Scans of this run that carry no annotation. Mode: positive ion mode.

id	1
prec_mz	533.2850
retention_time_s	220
(450.8952; 197) / (469.3026; 573) / (473.1375; 240) / (475.2577; 333) / (497.3755; 226) / (501.2437; 845) / (514.5703; 218) / (515.3804; 999)
(516.4952; 303) / (525.2556; 167)

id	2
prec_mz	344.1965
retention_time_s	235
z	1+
(102.0911; 116) / (104.9921; 999) / (128.9535; 332) / (181.1596; 83) / (262.8989; 418) / (262.9820; 719) / (280.9079; 223) / (284.1939; 136)
(285.2067; 273) / (297.1223; 229)

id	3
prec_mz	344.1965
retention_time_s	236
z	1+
(218.1994; 101) / (258.2814; 111) / (262.9936; 259) / (282.9810; 148) / (284.1125; 344) / (285.1798; 999) / (286.2279; 176) / (312.1895; 333)
(326.1932; 375) / (327.1971; 434)

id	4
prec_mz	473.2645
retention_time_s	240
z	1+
(119.0855; 340) / (357.1458; 717) / (361.1526; 390) / (391.1779; 359) / (409.1746; 843) / (413.3401; 383) / (417.2181; 499) / (437.2634; 410)
(437.3407; 739) / (455.3521; 999)

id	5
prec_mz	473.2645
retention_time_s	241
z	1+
(391.2350; 88) / (411.2125; 73) / (413.1504; 193) / (415.3194; 230) / (417.2070; 300) / (419.3194; 105) / (427.4134; 158) / (437.4332; 734)
(454.4091; 117) / (455.4401; 999)

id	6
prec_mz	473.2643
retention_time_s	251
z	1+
(341.1427; 140) / (345.2741; 161) / (357.2223; 325) / (404.2446; 152) / (413.2631; 431) / (415.0340; 407) / (417.1613; 489) / (429.0892; 166)
(437.2509; 858) / (455.3135; 999)

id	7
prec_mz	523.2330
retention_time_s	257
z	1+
(409.3022; 37) / (425.2961; 56) / (438.2104; 62) / (441.1381; 64) / (463.1474; 203) / (465.0981; 999) / (465.8873; 36) / (491.2168; 53)
(504.0312; 105) / (505.3612; 417)

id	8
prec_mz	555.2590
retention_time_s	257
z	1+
(197.0573; 718) / (245.0940; 710) / (264.2678; 454) / (301.1559; 477) / (357.1463; 238) / (401.2087; 999) / (419.2201; 714) / (423.0005; 224)
(497.2112; 409) / (537.5707; 381)

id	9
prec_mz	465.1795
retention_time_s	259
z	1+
(331.0880; 30) / (387.1360; 515) / (408.2383; 47) / (409.0755; 999) / (433.1032; 809) / (447.3137; 52)

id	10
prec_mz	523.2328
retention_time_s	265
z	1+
(441.1601; 50) / (463.1174; 129) / (465.1890; 999) / (467.2570; 46) / (487.3204; 34) / (491.2969; 61) / (504.5774; 180) / (505.4003; 130)
(506.5004; 49)

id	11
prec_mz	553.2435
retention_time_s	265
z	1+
(465.1489; 341) / (466.1667; 397) / (495.1185; 999) / (535.4138; 43)

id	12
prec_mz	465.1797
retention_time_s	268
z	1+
(331.1477; 45) / (387.2092; 627) / (408.1746; 138) / (409.1326; 862) / (433.1778; 999)

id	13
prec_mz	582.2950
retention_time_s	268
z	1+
(195.0416; 326) / (313.1206; 69) / (369.1825; 183) / (439.1280; 760) / (495.1904; 999)

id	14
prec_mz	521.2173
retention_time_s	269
(135.1164; 58) / (256.2656; 61) / (264.2684; 639) / (265.2722; 193) / (280.2634; 246) / (282.2792; 96) / (330.7918; 46) / (409.1761; 113)
(502.4982; 999) / (503.5017; 428)

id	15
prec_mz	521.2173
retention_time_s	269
(264.2510; 190) / (265.2698; 35) / (280.2643; 58) / (282.3272; 35) / (409.1758; 33) / (461.2818; 35) / (485.2809; 44) / (502.5159; 999)
(503.5429; 540)

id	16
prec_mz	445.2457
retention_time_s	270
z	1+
(362.8945; 116) / (385.2537; 109) / (387.1767; 84) / (391.3864; 83) / (399.3958; 75) / (409.3343; 403) / (427.2865; 999) / (428.4482; 141)
(429.1238; 313) / (436.7369; 68)

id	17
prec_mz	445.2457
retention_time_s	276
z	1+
(189.1592; 112) / (219.2281; 110) / (309.2547; 122) / (399.4271; 145) / (401.2872; 142) / (409.3773; 276) / (426.6713; 215) / (427.3132; 999)
(429.2142; 443) / (439.0087; 164)

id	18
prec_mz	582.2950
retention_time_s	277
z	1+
(195.0417; 200) / (313.1200; 66) / (369.1826; 203) / (439.1279; 655) / (495.1906; 999)

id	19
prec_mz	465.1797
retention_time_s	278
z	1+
(331.1637; 41) / (387.1481; 490) / (408.3956; 46) / (409.0935; 999) / (429.2437; 59) / (433.1026; 774) / (447.2749; 236)

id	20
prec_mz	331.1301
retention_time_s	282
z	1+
(83.0286; 83) / (101.0635; 30) / (174.9834; 637) / (181.0637; 70) / (226.9748; 95) / (231.0352; 443) / (275.0055; 999) / (313.1371; 88)

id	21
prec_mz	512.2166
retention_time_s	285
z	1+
(184.1499; 170) / (312.3342; 166) / (426.9964; 216) / (453.1052; 106) / (455.1089; 126) / (476.3789; 106) / (493.4040; 111) / (494.3965; 896)
(495.2856; 999) / (503.5666; 165)

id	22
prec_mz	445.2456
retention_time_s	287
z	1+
(333.2487; 154) / (339.2213; 115) / (361.2599; 272) / (373.3372; 228) / (383.2455; 166) / (387.1510; 125) / (403.4233; 255) / (409.4019; 338)
(427.3841; 999) / (429.2128; 501)

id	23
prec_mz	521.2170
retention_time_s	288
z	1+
(264.2300; 181) / (265.2928; 49) / (280.3171; 51) / (347.2699; 107) / (439.0469; 39) / (485.3315; 55) / (502.4804; 999) / (503.4448; 537)

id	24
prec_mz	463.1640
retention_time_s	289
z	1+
(189.0497; 80) / (245.1008; 96) / (275.0016; 594) / (313.3685; 112) / (351.1031; 368) / (403.1692; 140) / (407.1246; 978) / (427.3247; 213)
(444.4487; 139) / (445.3608; 999)

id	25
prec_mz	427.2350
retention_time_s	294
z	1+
(269.2181; 543) / (315.2859; 134) / (344.9837; 410) / (367.1232; 121) / (369.1021; 314) / (383.2751; 96) / (391.3380; 153) / (399.4070; 124)
(409.2137; 999) / (410.3049; 104)

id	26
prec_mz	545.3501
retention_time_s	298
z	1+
(128.9534; 679) / (164.9191; 377) / (257.1917; 326) / (305.1416; 785) / (323.1556; 417) / (375.1888; 395) / (377.1957; 999) / (433.2348; 397)
(513.3572; 638) / (527.3042; 489)

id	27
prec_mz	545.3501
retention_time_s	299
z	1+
(377.2036; 164) / (391.3053; 486) / (423.2855; 999) / (455.1974; 168) / (463.0026; 152) / (485.1003; 210) / (487.1741; 154) / (501.1969; 197)
(513.3427; 376) / (527.3932; 883)

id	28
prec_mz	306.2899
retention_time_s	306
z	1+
(208.1924; 251) / (221.1072; 999) / (225.2308; 287) / (249.9640; 239) / (263.2237; 545) / (268.2662; 806) / (271.3069; 330) / (286.2380; 258)
(288.2179; 943) / (289.2747; 820)

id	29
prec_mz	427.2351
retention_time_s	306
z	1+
(111.0440; 243) / (128.9535; 754) / (166.9675; 158) / (211.1653; 163) / (262.9813; 999) / (286.9412; 176) / (295.8457; 200) / (318.8991; 306)
(344.8784; 581) / (409.3083; 696)

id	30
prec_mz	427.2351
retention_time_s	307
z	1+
(269.2595; 356) / (287.3053; 127) / (315.2662; 139) / (334.0099; 181) / (342.7745; 123) / (345.0469; 425) / (367.4041; 174) / (369.0454; 148)
(391.2997; 196) / (409.3516; 999)

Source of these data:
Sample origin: Homo sapiens
Acquired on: LTQ Velos ETD
Study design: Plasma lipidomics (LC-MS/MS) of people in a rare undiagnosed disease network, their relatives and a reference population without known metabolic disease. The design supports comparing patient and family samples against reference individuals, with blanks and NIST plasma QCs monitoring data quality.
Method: LC-MS/MS lipidomics positive mode
Material: blood plasma
Clinical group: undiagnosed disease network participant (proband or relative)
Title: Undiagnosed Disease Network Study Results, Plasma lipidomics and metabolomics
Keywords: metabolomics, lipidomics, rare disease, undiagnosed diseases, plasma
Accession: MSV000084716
